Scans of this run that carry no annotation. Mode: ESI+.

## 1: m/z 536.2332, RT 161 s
110.069 63
120.078 42
130.048 16
136.072 53
147.071 17
166.056 14
174.086 14
192.096 20
195.081 12
207.118 15
233.157 11
235.112 36
237.117 100
238.120 15
251.118 11
257.132 11
265.111 11
285.126 11

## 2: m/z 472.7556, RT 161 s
110.068 23
120.078 100
121.081 24
129.098 20
147.107 16
171.106 26
181.092 17
199.103 26
201.114 16
207.107 25
230.141 19
231.105 16
233.157 35
248.153 37
282.135 19
350.197 16
428.246 26
446.246 31

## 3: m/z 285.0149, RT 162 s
92.048 17
108.042 100
109.045 6
130.014 14
132.010 3
156.008 83
157.010 5
158.004 3

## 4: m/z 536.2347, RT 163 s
110.068 73
120.077 54
130.047 23
136.072 60
147.073 29
156.008 45
174.086 18
192.100 28
193.092 18
207.119 28
225.092 21
235.113 41
237.117 100
238.120 21
251.122 21
257.132 20
265.112 22
285.015 19

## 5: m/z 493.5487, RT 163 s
110.069 100
111.072 17
120.078 50
129.099 16
136.073 68
156.006 14
162.099 16
166.057 21
192.097 26
193.092 18
195.081 15
207.118 20
225.095 15
235.114 48
237.117 56
238.120 14
285.125 15
371.154 17

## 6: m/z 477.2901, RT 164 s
127.083 11
129.098 14
147.108 17
155.077 55
199.174 100
200.178 13
218.143 19
227.167 51
243.125 8
256.120 18
284.115 96
285.117 18
300.146 10
307.669 15
331.223 16
369.201 13
397.194 37
468.230 11

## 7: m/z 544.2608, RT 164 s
120.077 39
147.109 31
156.006 80
157.008 21
158.091 32
199.103 21
201.116 25
203.112 40
204.114 20
230.140 22
248.151 61
267.107 100
282.137 33
285.011 66
287.007 22
295.100 22
446.248 46
447.251 22

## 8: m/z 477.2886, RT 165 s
127.083 17
130.083 18
147.109 24
155.076 56
187.064 13
199.173 100
200.178 15
211.136 13
218.144 19
227.166 51
256.119 15
284.114 90
285.116 21
300.143 11
307.667 14
369.198 24
397.194 32
440.234 12

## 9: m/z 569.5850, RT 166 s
108.041 13
110.067 12
120.077 7
136.071 8
156.006 100
157.009 5
158.002 5
166.056 6
192.095 3
235.110 5
237.115 22
257.130 3
265.108 6
285.011 60
286.012 7
287.007 23
288.011 3
313.149 3

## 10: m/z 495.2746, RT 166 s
110.067 38
120.077 100
136.072 40
143.075 23
147.107 19
155.078 20
156.106 18
170.094 18
175.114 59
181.055 21
199.106 21
214.108 17
219.143 40
227.167 18
247.137 31
271.168 32
279.113 18
485.703 19

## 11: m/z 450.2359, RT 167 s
102.066 37
124.079 19
129.100 15
133.083 41
136.924 18
146.091 15
177.111 31
185.127 14
187.105 14
196.139 14
200.142 15
227.165 16
228.135 14
279.117 13
337.155 18
447.225 20
447.728 14
450.235 100

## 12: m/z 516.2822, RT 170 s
102.066 13
124.081 9
133.086 18
141.105 5
143.076 4
166.091 4
170.062 4
175.095 6
177.112 14
186.093 4
188.074 4
205.094 4
221.135 4
259.076 5
346.127 4
513.266 4
513.776 4
516.282 100

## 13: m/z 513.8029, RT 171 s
102.067 56
124.078 59
129.101 25
131.068 21
133.086 100
171.146 20
175.094 38
177.112 37
188.098 23
213.157 42
231.168 23
245.069 26
263.082 20
267.158 30
269.139 21
283.175 19
343.116 20
453.241 24

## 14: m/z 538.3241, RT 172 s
102.066 37
120.082 33
124.080 68
132.077 48
133.086 100
136.074 27
146.091 35
155.080 38
177.112 61
229.153 42
239.148 35
240.157 25
242.106 25
256.174 35
284.125 49
397.208 27
465.307 31
482.340 34

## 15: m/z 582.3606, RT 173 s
101.075 23
102.068 32
117.089 27
120.084 21
124.085 23
129.104 39
133.088 100
144.078 36
146.096 24
147.113 23
177.115 71
178.120 26
187.110 21
197.129 31
215.140 26
221.141 24
261.163 36
307.686 34

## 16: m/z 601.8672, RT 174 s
102.070 48
120.085 20
124.083 63
133.088 100
134.092 13
144.079 44
155.071 15
155.101 33
166.090 12
177.115 55
221.147 38
239.147 13
266.131 11
272.175 14
343.175 14
383.210 11
387.204 12
419.231 16

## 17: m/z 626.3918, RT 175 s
102.070 7
110.073 5
124.081 5
129.107 5
133.089 26
155.102 5
177.115 17
229.159 6
289.952 6
393.978 6
394.981 6
413.993 6
458.988 5
477.998 6
541.021 15
542.022 8
623.046 100
624.043 47

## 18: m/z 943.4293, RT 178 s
199.102 24
251.112 30
279.107 38
300.145 13
318.156 100
319.158 14
330.171 16
348.126 14
392.187 18
461.207 28
465.218 22
479.216 15
495.190 16
598.288 10
608.271 22
609.271 11
626.279 17
943.430 20

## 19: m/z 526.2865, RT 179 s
102.065 34
111.069 17
117.086 18
120.079 17
133.083 94
144.071 68
145.058 26
146.088 17
166.085 19
174.069 19
177.107 100
207.045 20
210.110 18
221.132 41
243.111 22
305.145 24
393.194 23
463.239 17

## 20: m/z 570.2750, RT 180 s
102.058 18
104.097 11
124.067 22
131.058 8
133.072 100
144.062 52
146.080 24
166.073 40
174.057 9
175.077 10
177.094 69
184.054 42
188.084 21
210.093 15
221.115 29
265.135 9
393.172 9
525.237 14

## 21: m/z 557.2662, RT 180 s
102.057 42
124.068 20
133.073 100
134.077 14
144.062 35
146.079 16
166.073 38
175.078 14
177.094 62
188.088 16
215.114 12
221.115 21
284.113 14
331.142 14
393.168 17
437.191 12
555.246 17
555.581 15

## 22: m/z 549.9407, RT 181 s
102.057 37
111.063 22
113.051 13
117.082 17
123.067 16
124.068 35
129.091 19
133.072 100
134.078 23
144.062 20
146.080 27
155.084 24
174.059 15
175.080 17
177.094 46
184.058 13
226.064 13
349.925 13

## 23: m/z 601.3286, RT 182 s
102.064 38
124.076 42
133.082 100
144.072 35
146.089 19
166.085 22
168.102 11
177.107 69
178.107 15
184.068 14
188.098 12
199.118 13
221.129 18
243.110 13
265.156 13
437.228 14
569.289 15
599.638 21

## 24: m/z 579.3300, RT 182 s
102.064 50
110.071 18
111.070 24
117.088 20
124.079 27
129.097 27
131.067 23
133.083 100
146.088 38
177.107 70
178.112 17
188.102 16
199.118 22
277.003 17
311.140 17
367.151 18
449.727 17
561.007 17

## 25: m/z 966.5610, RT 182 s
173.120 25
201.116 41
226.145 30
243.101 33
244.156 98
245.156 31
296.188 100
313.182 42
357.234 50
385.235 33
386.231 24
414.219 29
427.259 29
453.228 29
513.288 41
637.352 29
839.471 36
965.002 28

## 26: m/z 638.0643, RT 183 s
89.060 7
102.070 38
111.075 6
117.091 6
124.083 28
133.089 100
144.080 20
146.096 20
155.101 21
161.124 8
166.094 17
168.109 9
175.102 16
177.117 60
188.108 15
221.143 9
369.200 7
419.236 6

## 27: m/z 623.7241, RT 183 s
133.089 2
393.981 3
413.986 2
455.998 3
476.004 3
477.999 5
540.019 12
558.030 4
622.045 100

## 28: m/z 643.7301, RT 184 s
102.071 16
124.082 26
131.072 15
133.089 100
137.059 14
144.080 35
146.100 14
155.102 15
166.093 23
177.115 74
182.061 18
199.128 14
210.122 24
233.170 16
251.128 32
253.121 14
281.113 14
365.202 16

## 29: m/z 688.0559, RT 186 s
102.066 24
117.087 22
124.077 34
133.082 83
144.071 100
166.085 46
177.106 66
221.111 37
221.129 17
227.098 21
243.135 18
255.113 31
276.154 17
345.117 19
365.792 16
372.177 17
567.282 19
602.009 20

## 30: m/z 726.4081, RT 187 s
102.064 50
110.069 13
113.055 19
124.076 26
129.096 13
131.065 15
133.081 100
144.074 27
146.089 31
155.093 17
175.085 16
177.105 76
178.115 12
188.098 13
210.108 14
221.132 33
255.108 22
309.178 13

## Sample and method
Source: Homo sapiens
Mass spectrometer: maXis
Preparation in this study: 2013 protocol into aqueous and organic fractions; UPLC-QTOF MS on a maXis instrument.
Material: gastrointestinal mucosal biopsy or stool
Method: organic extract, maXis
Project: Human dataset
Tags: Human, Gastrointestinal tract
